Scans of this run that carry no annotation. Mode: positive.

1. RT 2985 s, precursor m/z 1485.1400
Dominant:
782.6532 / 965.7188
Major:
703.6486
Minor:
964.8925
Trace:
704.6478 / 717.6948 / 780.7073 / 781.8026 / 796.6667 / 885.6934 / 966.4429

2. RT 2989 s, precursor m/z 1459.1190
Dominant:
756.5406 / 939.6492
Major:
703.5952
Trace:
717.6765 / 725.6936 / 770.6287 / 940.6914 / 1400.2240

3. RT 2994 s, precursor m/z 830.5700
Dominant:
183.9646
Major:
770.5227
Minor:
771.5394 / 812.5725
Trace:
502.3839 / 544.3759 / 563.1852 / 586.5406 / 623.2615 / 645.6419 / 646.5736 / 647.5476 / 743.4382 / 767.5841 / 769.6112 / 772.5988 / 785.6110 / 811.6979 / 813.4602

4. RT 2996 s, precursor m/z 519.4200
Dominant:
502.5149
Major:
501.4173
Minor:
474.3879 / 500.5290 / 503.2699
Trace:
180.1503 / 184.1108 / 281.1444 / 387.2541 / 415.0510 / 438.4104 / 442.3136 / 445.3615 / 456.3166 / 459.3952 / 460.2628 / 461.2947 / 473.6533 / 475.3497 / 483.3800

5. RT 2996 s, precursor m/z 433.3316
Dominant:
98.9843
Minor:
149.0233 / 208.9530 / 210.9499
Trace:
109.1015 / 415.3378

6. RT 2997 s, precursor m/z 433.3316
Dominant:
275.0274 / 289.0597
Major:
127.0432 / 141.0442 / 293.0764 / 307.1080 / 320.8809 / 322.8794 / 415.4115
Minor:
85.0882 / 148.9492 / 414.4620 / 416.3454
Trace:
167.1001 / 209.0153 / 210.8954 / 239.0226 / 275.7458 / 318.9629 / 321.8805 / 342.9776 / 345.0221 / 370.3544 / 387.3939 / 388.3449 / 397.3528 / 398.3614 / 417.1174

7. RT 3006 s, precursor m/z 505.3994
Dominant:
460.3100 / 487.4073
Major:
417.1165 / 488.3874
Minor:
184.0737 / 209.1727 / 221.1712 / 265.2462 / 281.0590 / 283.0264 / 311.3074 / 342.8723 / 415.3395 / 416.1683 / 431.1283 / 445.3096 / 447.3481 / 459.5070 / 469.5089 / 489.1328
Trace:
165.0897 / 212.1891 / 250.1995 / 359.3761 / 373.0767 / 426.2159 / 429.2798 / 448.3954

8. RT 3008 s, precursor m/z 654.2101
Dominant:
591.5738
Major:
237.1064 / 341.3127 / 636.5862 / 637.5168
Minor:
261.1754 / 295.2826 / 311.1794 / 342.3087 / 355.0302 / 367.3703 / 369.3159 / 507.4010 / 549.1988 / 573.5731 / 577.1675 / 590.6306 / 608.6504 / 609.4298 / 635.6283
Trace:
183.9557 / 201.0974 / 203.1620 / 267.2420 / 325.3190 / 469.4066 / 547.2565 / 596.2560

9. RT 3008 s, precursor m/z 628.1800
Dominant:
341.2889
Major:
237.0256 / 239.0127
Minor:
238.0230 / 342.2607
Trace:
203.1747 / 269.1892 / 311.0534 / 312.0536 / 313.0552 / 343.2199 / 578.9774 / 610.4824 / 611.1489

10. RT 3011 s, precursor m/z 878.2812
Dominant:
355.0809
Major:
445.1244 / 503.2050 / 815.2228
Minor:
281.0413 / 341.0671 / 371.1353 / 429.0882 / 519.1114 / 577.1968 / 819.6619
Trace:
223.0117 / 266.9680 / 297.0523 / 593.2985 / 623.6011 / 791.5149 / 814.2471 / 860.6138

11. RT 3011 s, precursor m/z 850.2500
Dominant:
815.1096
Major:
355.0268
Minor:
281.0186 / 371.0881 / 429.1744 / 445.0930 / 503.1940 / 577.1779
Trace:
184.0361 / 223.0762 / 267.0103 / 297.1762 / 341.0628 / 355.7459 / 389.1236 / 463.0125 / 502.1595 / 512.4012 / 519.2006 / 576.4565 / 593.0776 / 665.5605 / 763.5612 / 799.1034 / 813.4493 / 815.8053 / 831.8597 / 832.6664

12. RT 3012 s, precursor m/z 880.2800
Dominant:
355.1161 / 817.3638
Major:
356.0465 / 357.1233 / 431.2139 / 505.1665 / 816.6459
Minor:
281.0740 / 282.0608 / 283.0639 / 341.0460 / 371.1188 / 372.0140 / 373.1379 / 429.0976 / 430.1067 / 445.2111 / 446.1204 / 447.0842 / 465.2344 / 503.1401 / 504.1196 / 521.1353 / 579.2752 / 793.5999 / 821.7209 / 862.7191
Trace:
267.0002

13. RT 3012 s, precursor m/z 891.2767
Dominant:
728.6442
Major:
611.6970 / 706.9594 / 717.0641 / 729.6873 / 803.5439 / 804.4832 / 859.7734 / 872.9899 / 873.8605
Minor:
289.3020 / 603.7421 / 609.3480 / 630.7811 / 642.2959 / 669.1806 / 705.7727 / 707.6721 / 712.0211 / 727.5973 / 773.4896 / 796.7822 / 805.6643 / 809.8534 / 831.8290 / 832.6698 / 833.6791 / 854.6448

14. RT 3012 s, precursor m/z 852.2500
Dominant:
817.2256
Major:
355.1336
Minor:
356.1337 / 357.1300 / 447.0658 / 504.1633 / 505.2165 / 579.2160 / 793.5867 / 816.4590 / 834.7178
Trace:
184.1093 / 282.0653 / 371.1098 / 373.1351 / 429.1615 / 430.0713 / 431.1467 / 445.2006 / 446.1090 / 503.2172 / 521.2404 / 578.0983 / 602.2026 / 667.5214 / 792.5952 / 815.1360 / 817.9325

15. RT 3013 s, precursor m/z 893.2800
Dominant:
630.7437 / 708.4349 / 728.2207
Major:
457.3985 / 503.3323 / 531.5094 / 576.6077 / 605.6680 / 618.5731 / 637.2719 / 660.7887 / 682.1996 / 706.6404 / 707.6963 / 714.2312 / 730.6874 / 806.5487 / 812.3080 / 814.7788 / 830.0188 / 833.7980 / 837.4752 / 848.9099 / 858.3619 / 875.0824 / 875.7104 / 876.8037
Minor:
608.3230

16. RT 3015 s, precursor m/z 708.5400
Dominant:
184.0735
Minor:
185.0771 / 186.0778
Trace:
125.0000

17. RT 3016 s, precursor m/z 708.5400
Dominant:
184.0427
Major:
185.0326
Minor:
186.0234

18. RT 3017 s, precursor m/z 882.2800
Dominant:
357.0913 / 819.1731
Major:
183.9441 / 355.0976 / 356.0037 / 358.0643 / 431.0656 / 795.5381 / 864.6876
Minor:
281.0269 / 283.0887 / 358.9956 / 372.1737 / 373.1400 / 429.1099 / 447.1270 / 448.0765 / 449.1489 / 505.2819 / 507.2273 / 521.1543 / 577.5291 / 697.7039 / 728.5308 / 794.5029 / 818.0570 / 822.6873 / 863.8776

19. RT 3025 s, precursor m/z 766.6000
Dominant:
625.5857
Major:
184.0101 / 707.5154
Minor:
583.5510 / 624.6649 / 708.5734 / 721.5308 / 748.6315
Trace:
184.9660 / 480.4719 / 496.3496 / 623.6576 / 661.7662 / 685.6904 / 703.6943 / 706.5667 / 722.5487 / 728.6165 / 730.6011 / 734.6107 / 749.5426

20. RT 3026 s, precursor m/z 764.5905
Dominant:
184.0733
Minor:
185.0770 / 624.5070
Trace:
95.0852 / 121.1008 / 337.2733 / 339.2909 / 340.2974

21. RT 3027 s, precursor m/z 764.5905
Dominant:
624.5299
Minor:
183.9768 / 707.5265
Trace:
185.0227 / 580.6760 / 623.4507 / 706.5142 / 747.6675

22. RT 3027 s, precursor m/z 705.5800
Dominant:
183.9914
Minor:
185.0510 / 687.5957
Trace:
186.0982 / 522.5671

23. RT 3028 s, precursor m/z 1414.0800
Dominant:
707.5722
Major:
706.5842 / 708.5457
Minor:
721.5875
Trace:
720.5704 / 722.6351 / 889.5801 / 890.6260 / 891.5895 / 1355.0005

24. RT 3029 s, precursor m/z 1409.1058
Dominant:
706.5878 / 889.6406
Major:
703.6050
Trace:
685.5933 / 705.6527 / 717.5243 / 720.6053 / 886.6261

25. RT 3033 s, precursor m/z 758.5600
Dominant:
183.9926
Minor:
184.9686 / 281.0002 / 429.0931 / 503.1371
Trace:
185.9652 / 340.9783 / 355.1335 / 415.0952 / 502.5002 / 617.6470 / 699.4084 / 740.6283

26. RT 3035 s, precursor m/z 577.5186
Dominant:
265.2149
Major:
239.1311
Minor:
149.1005 / 221.1260 / 247.1927 / 321.2084 / 503.5709 / 559.5939 / 560.5745
Trace:
121.0960 / 123.1044 / 135.0338 / 137.0888 / 151.0977 / 165.0431 / 205.0414 / 237.2192 / 281.0641 / 297.3435 / 303.2721 / 341.3724 / 355.0938 / 415.1223 / 489.1519 / 517.5084 / 519.4708 / 521.5232 / 568.9969

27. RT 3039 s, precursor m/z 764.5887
Dominant:
623.5858
Major:
706.5992
Minor:
184.0240
Trace:
579.6061 / 705.9666 / 746.6260

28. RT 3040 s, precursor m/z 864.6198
Dominant:
679.5944 / 846.5547
Major:
563.0814 / 801.0540 / 806.6335
Minor:
355.1633 / 540.5659 / 728.6621 / 802.3408 / 804.5889 / 805.5476 / 847.7009
Trace:
183.9722 / 432.2867 / 504.9932 / 564.7979 / 579.0303 / 579.9410 / 604.5718 / 653.1686 / 678.6165 / 680.5419 / 699.1869 / 723.6832 / 785.1587 / 790.5220 / 828.5067 / 830.5472

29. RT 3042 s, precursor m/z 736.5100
Dominant:
183.9742
Minor:
185.0238 / 186.0938 / 677.5138 / 718.5646
Trace:
478.3962 / 479.3842 / 551.4982 / 553.5298 / 595.4899 / 673.6996 / 676.5319 / 691.5040 / 693.4113 / 719.6412

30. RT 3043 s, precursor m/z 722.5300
Dominant:
362.2222
Major:
184.0017 / 361.2751
Minor:
663.5123 / 704.5680
Trace:
185.0584 / 336.2206 / 539.5175 / 581.6582 / 662.4824 / 677.4720

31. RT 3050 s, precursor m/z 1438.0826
Dominant:
706.5565 / 732.5713
Minor:
720.5803 / 746.5901
Trace:
707.4451 / 733.2931 / 889.6237 / 915.6909 / 1379.0919

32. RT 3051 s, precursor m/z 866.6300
Dominant:
681.6282
Major:
808.6969 / 848.6061
Minor:
183.9910 / 785.7189 / 806.6177 / 807.5135 / 828.6454 / 849.5631
Trace:
357.1011 / 568.3414 / 578.4866 / 625.6045 / 627.8018 / 654.3632 / 655.4996 / 680.7781 / 683.5997 / 684.8202 / 720.6239 / 736.5944 / 742.9137 / 780.6284 / 803.2751 / 804.2559 / 821.4871 / 830.5952 / 831.5602

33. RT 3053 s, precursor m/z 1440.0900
Dominant:
707.5830 / 733.6025
Major:
706.6035 / 708.5679 / 732.6001 / 734.5696
Minor:
721.6086 / 747.5670 / 1381.0636
Trace:
720.5691 / 722.5919 / 735.2068 / 746.5798 / 748.6777 / 889.6541 / 890.6199 / 891.6769 / 916.6976 / 917.6561

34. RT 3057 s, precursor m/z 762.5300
Dominant:
183.9919
Major:
577.5438 / 744.5455
Minor:
621.6449 / 703.5220
Trace:
184.9023 / 496.3609 / 505.0979 / 510.3530 / 579.5552 / 702.5558 / 719.4745

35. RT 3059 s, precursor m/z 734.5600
Dominant:
184.0307
Minor:
185.0151 / 186.0019

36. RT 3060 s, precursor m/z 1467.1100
Dominant:
733.6407 / 734.6165
Major:
732.6791 / 735.5988
Minor:
747.6461 / 748.6511
Trace:
746.7246 / 749.6454 / 916.6942 / 917.6931 / 918.6940 / 1408.1416

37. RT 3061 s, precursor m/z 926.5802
Dominant:
908.6012
Minor:
551.4911 / 557.4957 / 715.7729 / 850.4304 / 866.5582 / 867.7395
Trace:
291.1174 / 302.1047 / 303.9303 / 369.0059 / 465.4970 / 468.2934 / 477.4140 / 586.8126 / 591.4434 / 595.8544 / 609.2610 / 634.6168 / 658.4330 / 670.4650 / 752.9570 / 807.6138 / 808.7898 / 842.6077 / 852.5366 / 890.5316 / 906.8044

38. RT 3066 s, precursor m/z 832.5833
Dominant:
184.0284
Minor:
772.5569 / 814.5587
Trace:
355.0806 / 647.5847 / 771.6038 / 773.5164

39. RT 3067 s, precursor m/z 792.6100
Dominant:
774.5303
Major:
184.0108 / 607.5624 / 623.5859 / 651.5411 / 734.6802
Minor:
605.7035 / 606.6031 / 650.5446 / 733.5267 / 775.5004
Trace:
184.9920 / 385.3492 / 506.4543 / 510.2299 / 524.3831 / 608.6030 / 609.5740 / 648.4829 / 649.6138 / 678.5071 / 720.9019 / 732.7156 / 735.7014 / 748.0009 / 754.6379 / 756.6003 / 783.7467

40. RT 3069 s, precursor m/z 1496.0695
Dominant:
748.5613
Major:
732.5607 / 764.5927
Minor:
746.5260 / 762.6627 / 763.5878 / 790.6631 / 1129.6567 / 1130.5696 / 1437.1293
Trace:
706.6871 / 730.7471 / 733.5825 / 734.7190 / 749.6431 / 777.8112 / 778.6758 / 791.8755 / 855.0613 / 915.7859 / 947.7242 / 1002.5066 / 1222.0426 / 1407.0382 / 1478.1798 / 1496.0664

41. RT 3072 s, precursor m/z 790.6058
Dominant:
732.6234
Major:
605.6191
Minor:
184.0331 / 649.5983
Trace:
730.7241 / 733.6516 / 772.7003

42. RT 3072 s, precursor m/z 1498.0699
Dominant:
766.6290 / 1132.0537
Major:
732.6641 / 733.6790
Minor:
734.7037 / 748.6376 / 749.6681 / 750.5297 / 764.7040 / 765.5959 / 780.6581 / 792.6261 / 915.6355 / 1003.3687 / 1439.0638
Trace:
476.2677 / 481.4564 / 746.6118 / 747.6744 / 763.7939 / 767.3401 / 779.6572 / 791.6644 / 916.7242 / 1004.0635 / 1130.8961 / 1132.7960 / 1381.9277

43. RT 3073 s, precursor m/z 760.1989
Dominant:
355.0383 / 371.0774
Major:
184.0161 / 429.0468 / 445.0657
Minor:
266.9410
Trace:
185.0375 / 280.9963 / 340.9922 / 372.9985 / 447.0440 / 476.3274 / 478.3355 / 503.1289 / 505.1170 / 519.1060 / 700.4720 / 701.5558 / 741.6262 / 742.5155

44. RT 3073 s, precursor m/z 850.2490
Dominant:
184.0732
Major:
302.0094
Minor:
300.0131 / 476.3130 / 478.3269
Trace:
124.9998 / 185.0772 / 301.0166 / 417.2448 / 477.3128 / 534.2242

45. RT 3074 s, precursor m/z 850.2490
Dominant:
815.1780
Major:
302.0752 / 355.0511 / 476.3868 / 478.3542 / 790.6096
Minor:
281.0419 / 299.9433 / 371.1241 / 429.0832 / 445.1430 / 477.3883 / 479.3194 / 503.1020 / 534.2930 / 536.3231 / 577.2261 / 789.6287 / 814.1333 / 832.7389
Trace:
184.1279 / 340.9623 / 533.3017 / 593.2223 / 655.6819 / 665.5869 / 791.5710 / 831.7338

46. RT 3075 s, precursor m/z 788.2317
Dominant:
646.5381 / 744.5070
Major:
603.5448 / 647.5452
Minor:
183.9882 / 355.0577 / 371.0482 / 728.5168 / 745.4958
Trace:
266.9662 / 429.1298 / 445.0816 / 581.1005 / 623.3151 / 645.4790 / 660.5374 / 664.5227 / 665.5398 / 683.2328 / 727.7021 / 729.5396 / 743.4731 / 769.6942 / 770.6715

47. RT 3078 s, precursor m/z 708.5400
Dominant:
184.0732
Minor:
185.0768 / 186.0777
Trace:
124.9997

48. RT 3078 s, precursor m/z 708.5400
Dominant:
184.0154
Minor:
185.0054 / 186.0107
Trace:
690.5449

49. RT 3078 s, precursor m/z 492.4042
Dominant:
184.0732
Major:
149.0235
Trace:
96.0087 / 262.2023 / 274.1584 / 336.7164 / 339.3129 / 454.6521

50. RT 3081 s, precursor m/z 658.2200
Dominant:
237.0793
Major:
239.0760
Minor:
238.0799
Trace:
163.0605 / 184.0733 / 311.0993 / 312.0990 / 313.0964

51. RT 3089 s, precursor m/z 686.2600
Dominant:
609.1059
Major:
355.0087 / 371.0636 / 429.0519 / 431.0644
Minor:
184.0582 / 296.9821 / 430.2572 / 562.4827 / 579.1899 / 609.8839 / 668.9235
Trace:
237.0924 / 340.9872 / 342.0143 / 355.9010 / 357.1455 / 372.9002 / 445.1911 / 446.4073 / 447.3254 / 543.6169 / 550.6198 / 626.5641 / 627.5547 / 637.1246 / 667.6489 / 669.6946

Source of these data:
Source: Mus musculus
Mass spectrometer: LTQ Orbitrap Velos
Method: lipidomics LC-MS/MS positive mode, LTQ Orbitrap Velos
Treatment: mock infection (PBS)
Material: lung
Time: 4 days
Project: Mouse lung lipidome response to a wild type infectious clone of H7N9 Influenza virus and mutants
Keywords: omics, lipidomics, H7N9
